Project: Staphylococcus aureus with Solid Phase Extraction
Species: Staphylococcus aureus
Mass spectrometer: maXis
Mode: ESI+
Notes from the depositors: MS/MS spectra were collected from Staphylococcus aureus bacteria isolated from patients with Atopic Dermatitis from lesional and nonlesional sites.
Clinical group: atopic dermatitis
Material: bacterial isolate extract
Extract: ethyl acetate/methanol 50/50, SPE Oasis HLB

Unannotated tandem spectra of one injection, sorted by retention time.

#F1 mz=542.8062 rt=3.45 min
[101.073,21]
[116.068,25]
[167.124,15]
[171.157,21]
[197.126,54]
[212.109,22]
[226.121,16]
[227.109,16]
[229.157,38]
[230.118,22]
[263.138,90]
[267.111,16]
[360.196,100]
[361.208,19]
[365.209,14]
[379.234,20]
[395.269,23]
[397.260,21]
[455.934,16]
[460.225,19]
[498.506,21]
[527.233,14]

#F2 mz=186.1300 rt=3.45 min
[127.094,17]
[145.096,21]
[163.012,7]
[163.118,63]
[164.113,28]
[180.123,17]
[181.127,34]
[186.129,100]

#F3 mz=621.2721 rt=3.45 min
[122.072,8]
[183.149,10]
[228.924,10]
[229.123,7]
[229.158,17]
[230.113,13]
[230.905,7]
[244.121,9]
[245.118,10]
[245.941,14]
[272.932,11]
[351.947,7]
[393.965,16]
[404.223,8]
[417.179,8]
[422.236,8]
[455.977,8]
[476.000,8]
[477.995,8]
[540.011,21]
[541.023,7]
[621.270,100]

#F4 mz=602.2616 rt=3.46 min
[89.989,26]
[116.069,42]
[167.080,40]
[169.136,32]
[197.129,21]
[216.097,21]
[217.132,94]
[218.137,31]
[230.118,26]
[244.143,33]
[245.117,31]
[285.105,21]
[326.172,26]
[330.161,20]
[339.131,24]
[360.196,95]
[361.179,24]
[454.232,22]
[459.191,26]
[474.211,23]
[487.194,68]
[602.263,100]

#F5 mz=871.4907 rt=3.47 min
[199.105,41]
[215.127,17]
[217.138,29]
[227.100,41]
[229.119,51]
[245.128,29]
[253.144,16]
[284.193,27]
[287.212,18]
[303.112,17]
[342.184,20]
[344.182,95]
[345.182,17]
[429.232,19]
[471.216,17]
[491.258,19]
[588.298,41]
[589.307,35]
[659.327,18]
[664.660,20]
[755.388,16]
[871.492,100]

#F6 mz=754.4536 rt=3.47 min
[120.076,9]
[183.113,10]
[197.126,11]
[213.108,13]
[226.121,10]
[244.129,9]
[248.059,9]
[263.137,22]
[268.169,9]
[282.142,9]
[296.206,38]
[315.169,11]
[317.075,11]
[318.177,9]
[360.190,100]
[361.188,14]
[428.220,9]
[481.311,10]
[624.255,16]
[646.326,10]
[735.245,10]
[754.452,73]

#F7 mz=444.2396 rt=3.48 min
[86.081,19]
[86.098,21]
[104.053,10]
[116.070,100]
[142.129,11]
[171.147,16]
[172.095,16]
[183.146,27]
[195.109,15]
[245.068,21]
[285.083,17]
[295.157,10]
[314.167,9]
[314.197,15]
[337.209,18]
[387.207,14]
[415.088,16]
[422.185,9]
[427.315,3]

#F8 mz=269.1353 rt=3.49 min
[107.040,8]
[234.039,12]
[252.134,7]
[269.134,100]

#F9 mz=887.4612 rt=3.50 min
[203.087,16]
[211.147,29]
[229.155,35]
[245.093,17]
[245.138,36]
[252.133,19]
[261.099,18]
[269.152,15]
[286.174,37]
[300.171,15]
[308.194,15]
[337.224,37]
[342.175,22]
[365.223,26]
[383.233,100]
[562.250,35]
[595.267,18]
[620.827,17]
[627.369,34]
[745.800,18]
[860.958,19]
[887.457,66]

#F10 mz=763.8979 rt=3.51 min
[147.077,3]
[183.152,3]
[217.132,3]
[227.105,4]
[230.113,19]
[231.119,5]
[244.129,100]
[245.131,15]
[246.129,7]
[252.137,3]
[317.141,3]
[337.229,10]
[360.193,4]
[365.223,8]
[385.200,3]
[484.296,3]
[507.258,6]
[508.265,3]
[529.302,5]
[609.342,4]
[656.321,8]
[657.321,3]

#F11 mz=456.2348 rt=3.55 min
[118.084,8]
[120.086,8]
[136.074,37]
[137.083,8]
[199.110,8]
[229.155,13]
[235.143,94]
[236.119,8]
[236.148,14]
[245.132,6]
[246.123,6]
[247.139,11]
[263.137,100]
[264.139,10]
[290.109,9]
[292.130,13]
[325.171,9]
[325.672,6]
[383.225,6]
[403.192,7]
[405.214,8]
[439.199,12]

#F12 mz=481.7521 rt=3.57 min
[120.081,100]
[121.088,15]
[171.113,35]
[172.115,8]
[199.111,10]
[200.114,8]
[217.135,34]
[219.153,9]
[223.108,97]
[227.101,28]
[228.106,11]
[229.151,10]
[245.127,18]
[246.132,8]
[247.144,7]
[268.162,14]
[298.177,10]
[308.155,7]
[322.179,8]
[326.169,37]
[388.237,7]
[415.234,20]

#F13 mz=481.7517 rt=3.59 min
[110.066,17]
[119.057,19]
[120.079,100]
[169.097,14]
[171.111,21]
[191.095,13]
[217.135,24]
[219.133,14]
[223.113,51]
[227.057,14]
[227.103,39]
[245.133,19]
[287.180,13]
[298.165,13]
[312.073,20]
[314.090,13]
[323.166,13]
[335.165,15]
[374.180,14]
[387.238,12]
[415.252,11]
[425.225,16]

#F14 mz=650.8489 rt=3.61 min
[120.085,8]
[173.127,6]
[174.132,5]
[183.116,6]
[201.125,18]
[205.116,5]
[213.085,7]
[217.138,10]
[230.077,6]
[230.113,100]
[231.122,12]
[300.197,19]
[337.223,18]
[338.242,8]
[365.224,18]
[381.705,5]
[463.247,15]
[464.240,5]
[465.266,6]
[594.325,16]
[595.341,9]
[609.332,5]

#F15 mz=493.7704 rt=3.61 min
[86.094,10]
[116.070,100]
[137.079,10]
[155.074,9]
[183.150,16]
[217.137,19]
[229.157,9]
[235.144,38]
[245.127,20]
[246.131,8]
[250.121,10]
[252.138,14]
[263.144,27]
[269.152,10]
[312.124,10]
[337.224,35]
[338.219,10]
[360.193,12]
[399.202,28]
[408.199,15]
[415.072,9]
[431.230,10]

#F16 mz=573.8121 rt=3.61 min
[116.075,70]
[169.132,20]
[171.150,41]
[183.151,32]
[197.094,64]
[199.142,100]
[217.135,20]
[224.145,22]
[227.083,33]
[229.150,91]
[230.116,86]
[230.148,20]
[261.127,23]
[267.105,22]
[338.134,25]
[344.156,47]
[345.188,32]
[398.185,21]
[409.278,23]
[425.208,23]
[474.751,20]
[506.076,21]

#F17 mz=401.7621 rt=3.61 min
[110.059,11]
[136.080,10]
[183.147,10]
[190.025,9]
[211.130,9]
[223.133,10]
[229.124,8]
[229.153,100]
[230.160,29]
[235.156,9]
[249.098,9]
[251.149,21]
[252.156,9]
[272.091,11]
[279.143,15]
[287.175,10]
[301.229,11]
[360.116,8]
[362.182,9]
[365.261,10]
[376.218,14]
[399.755,9]

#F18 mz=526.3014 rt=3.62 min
[116.074,24]
[171.093,38]
[178.058,22]
[183.146,32]
[199.093,28]
[215.141,67]
[216.138,20]
[227.157,50]
[229.156,34]
[230.147,21]
[241.074,26]
[264.162,31]
[266.161,23]
[269.159,23]
[284.176,35]
[312.170,79]
[374.650,25]
[395.227,34]
[413.212,39]
[477.238,24]
[510.274,24]
[526.302,100]

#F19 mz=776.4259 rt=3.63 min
[169.133,10]
[197.127,10]
[209.088,9]
[230.112,8]
[245.075,6]
[245.115,100]
[246.114,7]
[296.193,12]
[298.171,10]
[331.164,8]
[342.182,10]
[373.178,6]
[427.277,5]
[455.275,6]
[486.270,6]
[583.318,8]
[608.356,5]
[707.406,8]
[708.378,5]
[708.416,6]
[725.422,42]
[726.432,11]

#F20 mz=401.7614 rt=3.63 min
[110.069,23]
[116.072,34]
[136.075,17]
[166.056,15]
[178.133,38]
[212.137,17]
[223.154,14]
[227.099,15]
[228.104,20]
[229.152,100]
[230.160,40]
[233.137,13]
[246.100,15]
[251.149,70]
[257.106,18]
[269.151,13]
[279.712,16]
[295.022,13]
[336.214,21]
[346.216,16]
[364.227,25]
[377.206,15]

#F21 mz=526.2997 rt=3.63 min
[86.098,38]
[110.070,33]
[116.072,34]
[155.082,40]
[158.078,42]
[199.106,35]
[204.080,38]
[215.139,100]
[227.157,84]
[229.151,66]
[235.142,72]
[263.146,46]
[264.148,40]
[284.164,45]
[312.150,35]
[313.168,42]
[321.152,46]
[360.193,33]
[384.209,36]
[395.226,94]
[410.737,35]
[429.213,42]

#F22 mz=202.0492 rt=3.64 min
[129.050,25]
[157.077,21]
[180.023,15]
[202.048,100]

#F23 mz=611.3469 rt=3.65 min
[169.137,6]
[181.098,2]
[197.130,10]
[201.134,2]
[228.106,2]
[245.112,100]
[246.117,13]
[296.197,7]
[315.187,2]
[342.183,3]
[343.190,2]
[344.183,2]
[373.171,6]
[395.266,11]
[396.262,3]
[427.264,2]
[428.263,2]
[455.262,3]
[472.291,3]
[486.277,2]
[492.319,3]
[583.322,4]

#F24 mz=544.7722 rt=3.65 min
[116.072,100]
[132.057,22]
[148.071,18]
[197.119,25]
[211.111,57]
[213.031,25]
[218.071,22]
[229.154,25]
[243.102,37]
[251.147,17]
[270.185,17]
[315.120,17]
[323.186,19]
[325.130,20]
[327.200,18]
[376.186,38]
[377.187,25]
[390.174,31]
[433.950,22]
[453.211,23]
[454.160,19]
[538.236,19]

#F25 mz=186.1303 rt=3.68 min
[93.039,12]
[99.066,22]
[111.081,13]
[121.072,10]
[127.100,11]
[135.071,17]
[145.107,25]
[161.963,8]
[163.116,91]
[165.123,13]
[181.126,5]
[182.101,14]
[186.131,100]

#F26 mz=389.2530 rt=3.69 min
[165.073,19]
[187.020,16]
[191.108,22]
[232.919,14]
[243.187,7]
[245.145,9]
[257.099,12]
[348.008,6]
[369.186,10]
[373.177,9]
[389.251,100]

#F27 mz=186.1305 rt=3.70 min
[107.052,6]
[127.096,14]
[163.093,11]
[163.117,100]
[164.102,8]
[166.837,2]
[181.119,24]
[182.121,7]
[186.130,60]

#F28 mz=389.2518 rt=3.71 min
[149.019,9]
[171.155,15]
[229.159,8]
[252.096,6]
[326.989,6]
[346.836,7]
[348.995,8]
[349.189,8]
[351.030,6]
[360.195,6]
[387.160,2]
[389.248,100]

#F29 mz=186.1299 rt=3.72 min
[123.115,7]
[127.100,9]
[145.104,8]
[163.115,100]
[163.153,4]
[164.118,15]
[171.090,11]
[181.126,21]
[182.132,8]

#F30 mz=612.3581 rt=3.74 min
[118.086,9]
[171.146,25]
[195.119,10]
[199.108,17]
[199.147,65]
[200.145,11]
[209.090,13]
[217.130,14]
[227.103,44]
[242.149,16]
[245.115,39]
[278.189,9]
[298.211,87]
[299.219,20]
[326.171,13]
[344.182,100]
[345.179,25]
[358.221,10]
[395.268,16]
[455.264,13]
[583.319,22]
[585.320,13]

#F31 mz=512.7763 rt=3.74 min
[86.091,25]
[91.036,34]
[120.073,24]
[136.071,58]
[171.135,21]
[185.166,55]
[186.171,32]
[195.072,21]
[213.159,100]
[214.157,27]
[229.152,22]
[279.143,22]
[292.128,39]
[376.217,73]
[377.224,20]
[383.229,48]
[385.197,20]
[403.191,39]
[405.223,58]
[465.167,21]
[480.546,24]
[512.779,24]

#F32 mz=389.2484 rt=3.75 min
[229.155,17]
[254.145,15]
[272.098,10]
[275.897,5]
[277.154,32]
[291.171,11]
[309.989,18]
[339.165,20]
[367.045,16]
[373.167,22]
[387.221,19]
[387.272,21]
[389.246,100]

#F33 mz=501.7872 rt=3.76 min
[116.071,8]
[136.076,20]
[185.163,48]
[213.160,25]
[214.163,9]
[217.136,15]
[218.139,8]
[229.155,100]
[230.124,8]
[230.156,13]
[235.148,8]
[262.134,11]
[286.168,19]
[331.197,12]
[376.224,51]
[383.233,77]
[384.228,22]
[388.120,7]
[399.201,16]
[408.193,8]
[445.284,8]
[496.255,8]

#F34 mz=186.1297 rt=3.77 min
[85.107,14]
[121.071,14]
[127.093,47]
[145.101,17]
[162.058,15]
[163.112,100]
[164.114,20]
[181.114,9]
[186.133,59]

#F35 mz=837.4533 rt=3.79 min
[169.132,38]
[197.132,37]
[202.127,26]
[212.107,27]
[227.104,36]
[230.117,79]
[286.157,22]
[296.195,63]
[331.161,50]
[338.125,19]
[342.176,35]
[344.178,100]
[366.161,20]
[395.260,20]
[427.257,29]
[578.332,25]
[583.307,23]
[608.343,23]
[725.441,30]
[726.431,23]
[727.443,20]
[747.391,19]

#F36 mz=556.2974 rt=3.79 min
[133.064,18]
[173.124,40]
[174.135,28]
[185.167,22]
[195.117,18]
[201.124,100]
[202.140,19]
[227.097,22]
[227.899,27]
[229.151,52]
[230.115,25]
[235.139,20]
[236.155,25]
[245.128,25]
[257.118,23]
[263.144,39]
[286.169,24]
[342.183,31]
[383.231,19]
[396.677,25]
[484.198,18]
[536.252,18]

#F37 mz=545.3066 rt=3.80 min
[116.070,47]
[136.079,30]
[155.120,17]
[173.125,28]
[183.152,29]
[201.126,83]
[229.108,14]
[229.155,86]
[244.128,21]
[259.206,19]
[263.111,15]
[300.195,96]
[301.187,27]
[326.207,21]
[337.221,16]
[358.229,14]
[360.186,17]
[383.230,100]
[460.121,15]
[463.260,24]
[464.265,22]
[530.281,15]

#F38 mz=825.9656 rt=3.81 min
[197.130,15]
[199.105,19]
[208.105,26]
[227.100,37]
[244.128,20]
[245.126,26]
[296.201,31]
[297.198,16]
[331.157,21]
[342.175,16]
[343.191,15]
[344.126,20]
[344.184,100]
[360.192,17]
[395.262,16]
[583.312,15]
[584.335,30]
[608.333,17]
[707.413,32]
[725.418,73]
[726.426,25]
[825.964,36]

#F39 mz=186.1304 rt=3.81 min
[75.030,11]
[127.067,12]
[127.097,12]
[145.086,8]
[145.117,14]
[163.114,100]
[164.130,2]
[181.125,10]
[186.133,74]

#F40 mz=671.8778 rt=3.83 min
[115.959,12]
[157.085,12]
[169.135,70]
[170.134,18]
[197.103,12]
[197.130,64]
[198.128,12]
[227.111,16]
[245.115,12]
[272.149,12]
[294.182,12]
[296.196,51]
[344.180,100]
[345.187,19]
[391.243,12]
[395.269,25]
[396.283,14]
[455.283,15]
[492.310,14]
[577.310,16]
[583.333,14]
[591.275,13]

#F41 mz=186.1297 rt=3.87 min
[109.061,9]
[127.094,15]
[145.097,13]
[146.101,6]
[163.116,81]
[164.118,7]
[181.104,7]
[181.123,18]
[186.133,100]

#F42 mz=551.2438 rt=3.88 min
[133.973,10]
[185.163,13]
[186.168,11]
[200.141,13]
[205.095,17]
[216.080,12]
[229.078,12]
[230.150,12]
[251.131,15]
[279.111,10]
[279.148,14]
[337.247,13]
[341.102,11]
[375.161,15]
[420.175,9]
[420.211,10]
[421.157,10]
[438.155,29]
[439.162,16]
[470.871,10]
[533.243,19]
[551.249,100]

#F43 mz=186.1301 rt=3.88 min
[94.036,5]
[97.044,7]
[99.058,12]
[121.063,4]
[145.103,31]
[151.143,5]
[162.099,7]
[163.076,9]
[163.115,100]
[164.112,12]
[167.107,7]
[181.122,28]
[182.115,9]
[186.129,74]

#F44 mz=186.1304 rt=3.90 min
[127.095,10]
[145.095,10]
[145.113,13]
[163.117,100]
[164.122,13]
[181.120,10]
[186.130,37]

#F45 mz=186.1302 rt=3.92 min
[93.031,9]
[116.970,11]
[127.095,39]
[145.078,9]
[145.101,31]
[146.102,11]
[159.968,2]
[161.099,14]
[163.013,18]
[163.090,11]
[163.114,100]
[164.115,17]
[168.128,13]
[181.085,11]
[181.130,50]
[186.130,61]

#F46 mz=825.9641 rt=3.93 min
[213.134,19]
[225.921,24]
[243.146,20]
[245.120,51]
[259.128,21]
[263.900,21]
[267.079,19]
[308.203,18]
[342.184,18]
[357.185,25]
[367.268,19]
[376.188,19]
[377.225,19]
[469.920,29]
[500.194,18]
[509.313,23]
[577.286,18]
[581.919,22]
[596.326,19]
[712.958,25]
[713.307,19]
[825.962,100]

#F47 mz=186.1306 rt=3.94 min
[75.021,8]
[99.066,9]
[117.077,7]
[127.094,5]
[128.108,5]
[145.089,8]
[146.074,5]
[163.115,50]
[164.121,4]
[181.126,19]
[186.131,100]

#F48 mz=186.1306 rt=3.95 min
[91.041,5]
[93.039,4]
[99.064,10]
[107.035,8]
[127.096,16]
[145.105,27]
[163.114,100]
[164.074,11]
[164.120,15]
[181.124,22]
[181.153,2]
[186.128,86]

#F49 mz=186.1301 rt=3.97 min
[103.056,8]
[145.100,7]
[146.101,5]
[147.081,4]
[161.104,8]
[163.093,11]
[163.116,56]
[164.116,8]
[165.122,8]
[171.059,6]
[181.125,16]
[182.124,6]
[186.131,100]

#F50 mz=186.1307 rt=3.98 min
[99.062,11]
[123.119,15]
[127.109,5]
[163.118,100]
[164.116,12]
[186.130,100]

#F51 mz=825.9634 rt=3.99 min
[117.102,20]
[136.073,29]
[172.092,16]
[173.126,22]
[212.135,18]
[221.119,19]
[227.121,16]
[229.106,21]
[229.157,17]
[245.116,28]
[342.192,18]
[360.190,22]
[372.970,19]
[376.908,24]
[417.184,18]
[446.226,15]
[563.196,18]
[566.979,23]
[595.926,15]
[707.284,29]
[727.333,18]
[825.970,100]

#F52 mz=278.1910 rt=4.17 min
[88.048,4]
[91.055,5]
[106.074,6]
[191.083,8]
[193.079,1]
[205.101,1]
[218.105,5]
[233.134,12]
[278.193,100]

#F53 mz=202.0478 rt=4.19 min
[119.939,11]
[202.050,100]

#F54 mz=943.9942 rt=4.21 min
[137.063,94]
[193.154,66]
[218.109,76]
[227.119,90]
[245.107,79]
[286.171,92]
[293.167,72]
[345.176,97]
[348.885,100]
[367.151,72]
[386.132,60]
[421.333,49]
[440.235,97]
[462.206,54]
[559.017,57]
[570.025,52]
[635.414,48]
[676.390,51]
[767.410,57]
[777.331,52]
[852.401,66]
[914.224,58]

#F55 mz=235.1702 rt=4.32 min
[158.096,17]
[161.120,23]
[235.172,100]

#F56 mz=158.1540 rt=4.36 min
[152.976,9]
[158.153,100]

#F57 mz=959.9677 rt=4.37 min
[178.134,82]
[199.096,55]
[230.111,100]
[244.134,64]
[290.936,61]
[302.830,58]
[335.888,33]
[365.211,42]
[441.245,36]
[495.100,59]
[677.936,58]
[720.292,44]
[729.365,61]
[730.944,85]
[742.456,92]
[804.157,97]
[805.999,74]
[862.310,44]
[941.008,83]
[957.523,38]
[957.911,88]
[957.952,68]

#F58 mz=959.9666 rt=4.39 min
[194.880,23]
[207.097,25]
[245.075,23]
[247.134,19]
[275.131,26]
[345.176,26]
[387.806,16]
[403.156,17]
[445.075,19]
[458.065,26]
[502.851,30]
[530.155,21]
[538.213,18]
[602.185,15]
[660.972,20]
[825.407,16]
[878.925,15]
[922.003,21]
[940.942,15]
[957.931,21]
[957.985,21]
[959.960,100]

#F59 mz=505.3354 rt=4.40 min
[120.971,8]
[145.097,10]
[186.078,8]
[199.080,7]
[262.145,4]
[327.063,5]
[327.143,5]
[394.009,9]
[441.197,12]
[443.969,7]
[446.912,5]
[483.136,6]
[505.333,100]

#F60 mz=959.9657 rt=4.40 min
[120.068,20]
[296.961,12]
[317.208,14]
[340.917,11]
[341.158,12]
[360.794,9]
[467.255,10]
[557.060,15]
[587.267,17]
[901.065,7]
[957.967,8]
[958.025,9]
[959.957,100]

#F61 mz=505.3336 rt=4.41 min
[116.068,12]
[120.024,11]
[165.062,9]
[173.025,10]
[205.103,9]
[215.027,2]
[312.251,7]
[403.130,6]
[416.250,7]
[418.968,7]
[456.175,15]
[469.197,7]
[503.288,3]
[503.527,6]
[505.335,100]

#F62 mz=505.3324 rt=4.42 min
[223.166,7]
[234.176,8]
[237.085,5]
[247.099,10]
[276.116,5]
[343.191,7]
[346.186,8]
[387.258,7]
[435.947,6]
[505.336,100]

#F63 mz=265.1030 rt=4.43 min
[108.939,2]
[249.178,5]
[265.105,100]
